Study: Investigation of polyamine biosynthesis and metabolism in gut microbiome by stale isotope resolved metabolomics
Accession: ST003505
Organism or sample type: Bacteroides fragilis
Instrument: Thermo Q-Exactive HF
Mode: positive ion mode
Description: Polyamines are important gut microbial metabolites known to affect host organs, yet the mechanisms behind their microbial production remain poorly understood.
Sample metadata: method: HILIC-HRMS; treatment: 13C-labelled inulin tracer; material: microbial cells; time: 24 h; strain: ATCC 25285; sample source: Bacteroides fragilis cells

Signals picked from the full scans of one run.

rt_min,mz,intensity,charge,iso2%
5.58,162.076,4.4e5,-,-
5.58,341.156,3.7e5,-,-
5.58,229.166,3.7e5,-,-
5.58,616.366,3.1e5,-,-
5.58,387.271,2.4e5,-,-
5.59,134.106,2.5e6,1,-
5.59,227.114,1.7e6,-,-
5.59,217.097,1.2e6,1,-
5.59,275.135,5.2e5,-,-
5.59,164.037,5.1e5,-,-
5.59,146.027,4.4e5,-,-
5.59,305.145,3.0e5,-,-
5.59,361.208,2.7e5,-,-
5.59,249.127,2.4e5,-,-
5.61,70.066,5.0e5,-,-
5.61,383.203,4.7e5,-,-
5.61,127.050,3.1e5,-,-
5.62,263.196,9.5e5,-,-
5.62,254.133,4.3e5,-,-
5.62,432.208,3.3e5,-,-
5.62,440.214,2.6e5,-,-
5.64,132.115,6.7e5,-,-
5.64,304.869,4.9e5,-,-
5.64,398.202,4.6e5,-,-
5.66,131.996,1.4e6,-,-
5.66,132.208,1.0e6,-,-
5.66,131.933,8.0e5,-,-
5.66,347.192,2.8e5,-,-
5.67,221.092,2.9e6,1,-
5.67,248.124,2.1e6,-,-
5.67,207.097,1.6e6,-,-
5.67,319.161,6.6e5,-,-
5.67,471.219,5.5e5,-,-
5.67,216.098,5.0e5,-,-
5.67,172.108,3.9e5,-,-
5.67,204.123,3.5e5,-,-
5.68,132.108,3.2e6,-,-
5.68,132.206,1.8e6,-,-
5.68,132.111,1.3e6,-,-
5.68,267.108,1.0e6,-,-
5.68,156.077,9.0e5,-,-
5.68,132.088,5.5e5,-,-
5.68,234.108,5.0e5,-,-
5.68,87.094,3.1e5,-,-
5.68,75.032,2.9e5,-,-
5.68,86.152,2.5e5,-,-
5.69,132.188,3.1e6,1,-
5.69,131.663,9.8e5,-,-
5.69,132.542,8.9e5,-,-
5.71,86.051,3.4e5,-,-
5.71,152.070,2.5e5,-,-
5.72,298.114,3.9e5,-,-
5.72,209.092,2.6e5,-,-
5.73,116.071,2.0e6,-,-
5.73,302.134,6.4e5,-,-
5.73,243.109,5.2e5,-,-
5.73,286.310,4.9e5,-,-
5.73,278.171,3.5e5,-,-
5.73,86.100,3.2e5,-,-
5.73,398.374,3.2e5,-,-
5.73,441.405,2.5e5,-,-
5.74,61.040,1.0e6,-,-
5.74,218.113,8.7e5,-,-
5.75,542.257,4.8e5,-,-
5.75,139.098,3.4e5,-,-
5.75,89.071,2.9e5,-,-
5.76,243.145,8.8e5,-,-
5.76,86.061,2.5e5,-,-
5.77,456.207,4.3e5,-,-
5.78,388.182,8.8e5,-,-
5.79,104.071,1.2e6,-,-
5.79,370.233,5.2e5,-,-
5.79,153.041,3.0e5,-,-
5.80,189.087,7.1e5,-,-
5.81,132.015,1.6e6,-,-
5.81,111.044,7.6e5,-,-
5.81,182.048,2.9e5,-,-
5.82,440.753,6.3e5,2,-
5.83,258.279,4.9e5,-,-
5.83,471.442,3.9e5,-,-
5.84,304.871,5.0e5,-,-
5.85,144.102,2.8e6,-,-
5.85,151.058,8.7e5,-,-
5.85,169.097,3.0e5,-,-
5.85,151.123,2.6e5,-,-
5.86,315.158,2.2e6,-,-
5.86,132.108,2.1e6,-,-
5.86,131.997,1.0e6,-,-
5.86,132.112,6.4e5,-,-
5.87,132.096,2.5e6,-,-
5.87,132.206,9.4e5,-,-
5.87,269.160,7.5e5,-,-
5.87,415.201,3.5e5,-,-
5.87,61.011,3.2e5,-,-
5.87,138.122,2.9e5,-,-
5.92,132.188,1.6e6,-,-
5.92,330.202,7.8e5,-,-
5.93,115.087,1.9e6,-,-
5.93,69.070,1.4e6,-,-
5.93,132.115,2.8e5,-,-
